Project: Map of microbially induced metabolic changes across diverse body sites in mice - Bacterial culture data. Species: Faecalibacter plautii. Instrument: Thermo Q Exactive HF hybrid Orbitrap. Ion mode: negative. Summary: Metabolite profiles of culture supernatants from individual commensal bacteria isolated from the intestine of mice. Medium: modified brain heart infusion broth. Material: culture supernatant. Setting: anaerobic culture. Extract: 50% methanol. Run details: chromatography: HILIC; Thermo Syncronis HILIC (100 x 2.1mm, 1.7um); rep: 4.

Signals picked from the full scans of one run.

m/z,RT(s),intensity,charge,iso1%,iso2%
392.894,386,3.3e4,-,-,-
551.281,386,1.9e4,-,-,-
542.244,386,1.3e4,-,-,-
348.118,386,1.2e4,-,-,-
559.918,386,1.0e4,-,-,-
266.937,386,1.6e4,-,-,-
638.862,386,1.4e4,-,-,-
437.163,386,1.4e4,-,-,-
505.262,386,1.2e4,-,-,-
266.931,387,6.4e4,-,-,-
334.924,387,2.4e4,-,-,-
229.118,387,1.3e4,-,-,-
402.911,388,2.1e4,-,-,-
435.892,388,1.4e4,-,-,-
112.977,388,3.3e4,-,-,-
165.902,388,1.3e4,-,-,-
328.906,388,1.1e4,-,-,-
466.077,389,6.3e4,1,13,-
333.924,389,5.9e4,-,-,-
546.837,389,4.0e4,1,16,-
192.928,389,3.8e4,-,-,-
306.156,389,2.3e4,-,-,-
622.841,389,1.8e4,-,-,-
553.859,389,1.6e4,-,-,-
198.944,389,1.6e4,-,-,-
112.962,390,8.2e4,-,-,-
478.850,390,5.6e4,-,-,-
636.817,390,3.7e4,-,-,-
614.824,390,3.3e4,-,-,-
112.995,390,2.5e4,-,-,-
704.804,390,2.4e4,-,-,-
625.333,390,2.1e4,-,-,-
352.161,390,1.8e4,-,-,-
602.052,390,1.7e4,-,-,-
308.959,390,1.5e4,-,-,-
427.181,390,1.4e4,-,-,-
144.077,390,1.1e4,-,-,-
580.908,390,1.0e4,-,-,-
94.980,390,4.8e4,-,-,-
112.975,390,2.5e4,-,-,-
112.978,390,2.2e4,-,-,-
690.828,390,1.4e4,-,-,-
162.967,390,1.4e4,-,-,-
630.798,390,1.0e4,-,-,-
365.056,391,6.8e4,1,11,-
500.842,391,3.0e4,-,-,-
185.056,391,2.7e4,-,-,-
368.178,391,2.1e4,-,-,-
319.051,391,2.0e4,-,-,-
569.017,391,1.6e4,-,-,-
517.004,391,1.5e4,-,-,-
313.043,391,1.5e4,-,-,-
399.090,391,1.0e4,-,-,-
433.043,391,4.4e4,1,16,-
192.928,391,4.1e4,-,-,-
501.030,391,2.3e4,-,-,-
282.905,391,1.4e4,-,-,-
181.018,391,1.3e4,-,-,-
300.191,392,5.1e4,1,20,-
123.911,392,3.7e4,-,-,-
279.134,392,3.0e4,-,-,-
449.017,392,2.2e4,-,-,-
376.946,392,1.7e4,-,-,-
180.927,392,1.5e4,-,-,-
381.030,392,1.2e4,-,-,-
108.006,392,1.1e4,-,-,-
316.842,392,1.1e4,-,-,-
121.913,393,8.0e4,-,-,-
331.107,393,5.3e4,-,-,-
568.829,393,3.4e4,-,-,-
327.133,393,1.5e4,-,-,-
562.811,393,1.4e4,-,-,-
618.025,393,1.4e4,-,-,-
395.120,393,1.0e4,-,-,-
84.990,393,9.4e4,-,-,-
534.065,393,2.9e4,-,-,-
112.975,393,2.9e4,-,-,-
129.962,393,2.6e4,-,-,-
226.799,393,2.1e4,-,-,-
504.033,393,1.2e4,-,-,-
102.948,394,9.5e4,-,-,-
179.055,394,4.6e4,-,-,-
355.161,394,2.4e4,-,-,-
268.177,395,2.6e4,1,20,-
367.905,395,2.2e4,-,-,-
112.977,395,2.0e4,-,-,-
190.842,395,1.2e4,-,-,-
542.244,395,1.2e4,-,-,-
256.093,396,2.4e4,-,-,-
112.665,396,1.5e4,-,-,-
212.920,396,1.2e4,-,-,-
98.906,396,1.0e4,-,-,-
281.110,397,5.1e4,1,11,-
123.911,397,3.0e4,-,-,-
488.059,397,2.9e4,-,-,-
350.892,397,2.5e4,-,-,-
432.855,397,2.3e4,-,-,-
399.094,397,2.1e4,-,-,-
194.891,397,1.3e4,-,-,-
349.897,397,1.2e4,-,-,-
417.085,397,1.2e4,-,-,-
314.182,397,1.1e4,-,-,-
130.963,397,1.1e4,-,-,-
280.907,397,9.3e4,-,-,-
462.876,397,8.7e4,-,-,-
192.928,397,4.2e4,-,-,-
414.064,397,2.8e4,-,-,-
352.085,397,2.7e4,-,-,-
389.145,397,1.4e4,-,-,-
100.933,397,1.1e4,-,-,-
159.869,398,8.1e4,-,-,-
329.110,398,3.9e4,-,-,-
112.978,398,3.0e4,-,-,-
112.993,398,2.3e4,-,-,-
315.098,398,1.7e4,-,-,-
113.007,398,8.7e4,-,-,-
390.879,398,7.2e4,-,-,-
442.892,398,6.2e4,-,-,-
324.888,398,4.8e4,-,-,-
458.866,398,4.3e4,-,-,-
226.801,398,3.9e4,-,-,-
376.902,398,3.8e4,-,-,-
316.873,398,3.7e4,-,-,-
256.901,398,3.4e4,-,-,-
384.860,398,3.0e4,-,-,-
248.886,398,2.8e4,-,-,-
338.865,398,2.5e4,-,-,-
92.919,398,2.4e4,-,-,-
406.852,398,2.3e4,-,-,-
228.798,398,1.5e4,-,-,-
400.834,398,1.1e4,-,-,-
136.909,399,8.6e4,-,-,-
120.927,399,7.2e4,-,-,-
182.896,399,6.1e4,-,-,-
94.907,399,4.8e4,-,-,-
344.818,399,4.0e4,-,-,-
136.861,399,3.3e4,-,-,-
186.917,399,2.6e4,-,-,-
319.081,399,2.2e4,-,-,-
404.774,399,2.1e4,-,-,-
247.111,400,9.1e4,1,17,-
302.065,400,5.3e4,-,-,-
297.100,400,2.1e4,-,-,-
493.950,400,1.9e4,-,-,-
321.075,400,1.6e4,-,-,-
305.069,400,1.6e4,-,-,-
267.847,400,1.5e4,-,-,-
199.856,400,1.4e4,-,-,-
177.912,400,1.4e4,-,-,-
439.985,400,1.3e4,-,-,-
203.843,400,1.3e4,-,-,-
136.894,400,1.3e4,-,-,-
458.649,400,9.4e4,-,-,-
298.750,400,8.1e4,-,-,-
358.706,400,7.5e4,-,-,-
346.726,400,7.5e4,-,-,-
388.710,400,7.3e4,-,-,-
462.643,400,7.0e4,-,-,-
416.664,400,6.7e4,-,-,-
398.693,400,6.7e4,-,-,-
418.661,400,6.1e4,-,-,-
382.719,400,5.5e4,-,-,-
476.620,400,5.4e4,-,-,-
504.627,400,5.4e4,-,-,-
435.991,400,5.0e4,-,-,-
578.560,400,5.0e4,-,-,-
534.578,400,4.7e4,-,-,-
356.709,400,4.1e4,-,-,-
594.534,400,3.9e4,-,-,-
440.678,400,3.8e4,-,-,-
456.652,400,3.6e4,-,-,-
242.789,400,2.8e4,-,-,-
230.809,400,2.7e4,-,-,-
220.797,400,2.7e4,-,-,-
448.666,400,2.6e4,-,-,-
590.539,400,2.6e4,-,-,-
362.700,400,2.5e4,-,-,-
184.831,400,2.4e4,-,-,-
390.708,400,2.3e4,-,-,-
414.667,400,2.1e4,-,-,-
514.610,400,2.1e4,-,-,-
286.139,400,2.1e4,-,-,-
265.850,400,2.0e4,-,-,-
218.800,400,2.0e4,-,-,-
497.675,400,1.9e4,-,-,-
304.062,400,1.8e4,-,-,-
434.635,400,1.7e4,-,-,-
492.719,400,1.6e4,-,-,-
178.858,400,1.6e4,-,-,-
213.870,400,1.5e4,-,-,-
608.510,400,1.4e4,-,-,-
598.528,400,1.4e4,-,-,-
515.646,400,1.4e4,-,-,-
432.638,400,1.3e4,-,-,-
453.693,400,1.2e4,-,-,-
666.469,400,1.2e4,-,-,-
444.672,401,9.3e4,-,-,-
442.675,401,8.4e4,-,-,-
214.835,401,7.9e4,-,-,-
170.854,401,6.5e4,-,-,-
446.669,401,5.4e4,-,-,-
520.601,401,5.3e4,-,-,-
360.703,401,5.1e4,-,-,-
166.834,401,3.6e4,-,-,-
332.749,401,3.0e4,-,-,-
495.947,401,2.9e4,-,-,-
532.581,401,2.8e4,-,-,-
391.137,401,2.2e4,-,-,-
348.723,401,2.0e4,-,-,-
170.855,401,1.8e4,-,-,-
636.518,401,1.6e4,-,-,-
336.713,401,1.6e4,-,-,-
492.594,401,1.5e4,-,-,-
244.786,401,1.5e4,-,-,-
513.648,401,1.4e4,-,-,-
394.007,401,1.3e4,-,-,-
199.752,401,1.2e4,-,-,-
263.844,401,1.1e4,-,-,-
648.498,401,1.1e4,-,-,-
228.812,401,1.0e5,-,-,-
112.896,401,1.0e5,-,-,-
80.975,401,9.3e4,-,-,-
302.744,401,8.3e4,-,-,-
160.803,401,8.0e4,-,-,-
404.684,401,6.8e4,-,-,-
502.630,401,6.5e4,-,-,-
162.800,401,5.7e4,-,-,-
574.565,401,3.8e4,-,-,-
478.617,401,3.5e4,-,-,-
240.792,401,2.7e4,-,-,-
164.796,401,2.3e4,-,-,-
182.834,401,2.3e4,-,-,-
472.625,401,2.0e4,-,-,-
338.710,401,1.9e4,-,-,-
596.531,401,1.8e4,-,-,-
174.860,401,1.6e4,-,-,-
490.596,401,1.5e4,-,-,-
222.794,401,1.5e4,-,-,-
552.549,401,1.4e4,-,-,-
205.886,401,1.2e4,-,-,-
632.524,401,1.1e4,-,-,-
551.908,401,1.1e4,-,-,-
112.897,402,4.4e4,-,-,-
274.791,402,3.8e4,-,-,-
211.873,402,1.8e4,-,-,-
478.147,402,1.2e4,-,-,-
576.563,403,5.3e4,-,-,-
474.622,403,4.1e4,-,-,-
536.575,403,3.2e4,-,-,-
138.859,403,1.7e4,-,-,-
654.489,403,1.2e4,-,-,-
618.547,403,1.1e4,-,-,-
94.942,403,5.2e4,-,-,-
516.607,403,5.1e4,-,-,-
156.877,403,4.7e4,-,-,-
562.586,403,3.3e4,-,-,-
580.557,403,3.1e4,-,-,-
350.764,403,3.0e4,-,-,-
200.047,403,2.9e4,-,-,-
304.741,403,2.3e4,-,-,-
92.935,403,2.2e4,-,-,-
564.583,403,2.0e4,-,-,-
316.721,403,1.9e4,-,-,-
572.568,403,1.8e4,-,-,-
480.614,403,1.8e4,-,-,-
634.521,403,1.8e4,-,-,-
92.920,403,1.5e4,-,-,-
382.027,403,1.5e4,-,-,-
92.946,403,1.5e4,-,-,-
92.923,403,1.5e4,-,-,-
223.899,403,1.4e4,-,-,-
610.507,403,1.4e4,-,-,-
524.595,403,1.3e4,-,-,-
177.859,403,1.3e4,-,-,-
159.844,403,1.2e4,-,-,-
528.633,403,1.1e4,-,-,-
300.747,404,1.0e5,-,-,-
322.072,404,8.6e4,-,-,-
378.033,404,8.3e4,1,13,66
222.029,404,8.1e4,-,-,-
336.787,404,8.0e4,-,-,-
518.604,404,7.0e4,-,-,-
500.633,404,4.7e4,-,-,-
437.988,404,4.4e4,-,-,-
82.972,404,4.0e4,-,-,-
221.902,404,3.7e4,-,-,-
592.536,404,3.5e4,-,-,-
224.026,404,3.2e4,-,-,-
522.598,404,3.1e4,-,-,-
558.591,404,2.7e4,-,-,-
464.640,404,2.5e4,-,-,-
321.078,404,2.4e4,-,-,-
147.044,404,2.2e4,-,-,-
498.636,404,2.0e4,-,-,-
290.765,404,1.8e4,-,-,-
538.572,404,1.7e4,-,-,-
638.515,404,1.6e4,-,-,-
238.841,404,1.6e4,-,-,-
513.818,404,1.6e4,-,-,-
92.932,404,1.5e4,-,-,-
582.553,404,1.4e4,-,-,-
451.965,404,1.2e4,-,-,-
710.450,404,1.1e4,-,-,-
94.920,404,1.1e4,-,-,-
92.944,405,1.0e5,-,-,-
94.942,405,7.1e4,-,-,-
289.943,405,6.9e4,-,-,-
291.940,405,4.3e4,-,-,-
113.007,405,3.4e4,-,-,-
560.589,405,3.4e4,-,-,-
429.197,405,3.1e4,-,-,-
299.972,405,2.8e4,-,-,-
420.658,405,2.6e4,-,-,-
410.719,405,2.6e4,-,-,-
521.184,405,2.5e4,-,-,-
406.681,405,2.4e4,-,-,-
310.001,405,2.4e4,-,-,-
324.912,405,2.2e4,-,-,-
164.874,405,2.0e4,-,-,-
652.492,405,2.0e4,-,-,-
92.933,405,1.9e4,-,-,-
326.909,405,1.6e4,-,-,-
328.113,405,1.6e4,-,-,-
279.987,405,1.3e4,-,-,-
94.931,405,1.3e4,-,-,-
426.693,405,1.2e4,-,-,-
238.003,405,1.2e4,-,-,-
204.042,405,2.2e4,-,-,-
290.016,405,2.1e4,-,-,-
470.674,405,2.0e4,-,-,-
419.155,405,1.7e4,-,-,-
176.889,405,1.3e4,-,-,-
550.552,405,1.2e4,-,-,-
83.025,405,1.1e4,-,-,-
555.902,405,1.1e4,-,-,-
92.944,406,9.5e4,-,-,-
92.911,406,7.1e4,-,-,-
352.761,406,5.1e4,-,-,-
183.847,406,4.2e4,-,-,-
300.045,406,3.9e4,-,-,-
215.867,406,3.2e4,-,-,-
185.844,406,3.0e4,-,-,-
506.624,406,2.5e4,-,-,-
248.032,406,2.4e4,-,-,-
497.944,406,1.6e4,-,-,-
217.864,406,1.6e4,-,-,-
168.875,406,1.3e4,-,-,-
223.033,406,1.2e4,-,-,-
358.003,406,1.1e4,-,-,-
292.805,406,6.5e4,-,-,-
300.119,406,6.2e4,-,-,-
296.064,406,3.2e4,-,-,-
341.145,406,2.3e4,-,-,-
633.323,406,2.2e4,-,-,-
119.946,406,2.2e4,-,-,-
336.095,406,2.2e4,-,-,-
164.909,406,1.6e4,-,-,-
456.698,406,1.5e4,-,-,-
280.112,406,1.4e4,-,-,-
553.905,406,1.3e4,-,-,-
135.970,406,1.3e4,-,-,-
356.755,406,1.2e4,-,-,-
453.962,406,1.2e4,-,-,-
511.920,406,1.1e4,-,-,-
190.887,406,1.1e4,-,-,-
428.690,406,1.0e4,-,-,-
354.758,407,2.9e4,-,-,-
84.009,407,2.6e4,-,-,-
414.713,407,1.3e4,-,-,-
392.748,408,1.8e4,-,-,-
398.739,408,1.7e4,-,-,-
120.928,408,1.4e4,-,-,-
472.671,408,1.3e4,-,-,-
320.805,408,1.0e4,-,-,-
234.847,408,5.7e4,-,-,-
113.007,408,5.2e4,-,-,-
237.100,408,3.0e4,-,-,-
412.716,408,2.5e4,-,-,-
454.701,408,2.4e4,-,-,-
468.677,408,2.1e4,-,-,-
310.776,408,1.7e4,-,-,-
308.779,408,1.5e4,-,-,-
450.706,408,1.4e4,-,-,-
396.972,408,1.4e4,-,-,-
302.149,408,1.2e4,-,-,-
334.790,409,5.1e4,-,-,-
337.017,409,4.9e4,-,-,-
236.844,409,4.8e4,-,-,-
394.745,409,3.7e4,-,-,-
330.202,409,3.2e4,-,-,-
452.704,409,2.6e4,-,-,-
420.748,409,2.4e4,-,-,-
306.828,409,2.1e4,-,-,-
366.178,409,1.9e4,-,-,-
292.925,409,1.9e4,-,-,-
372.993,409,1.8e4,-,-,-
418.751,409,1.7e4,-,-,-
130.874,409,1.5e4,-,-,-
422.745,409,1.4e4,-,-,-
339.014,409,1.4e4,-,-,-
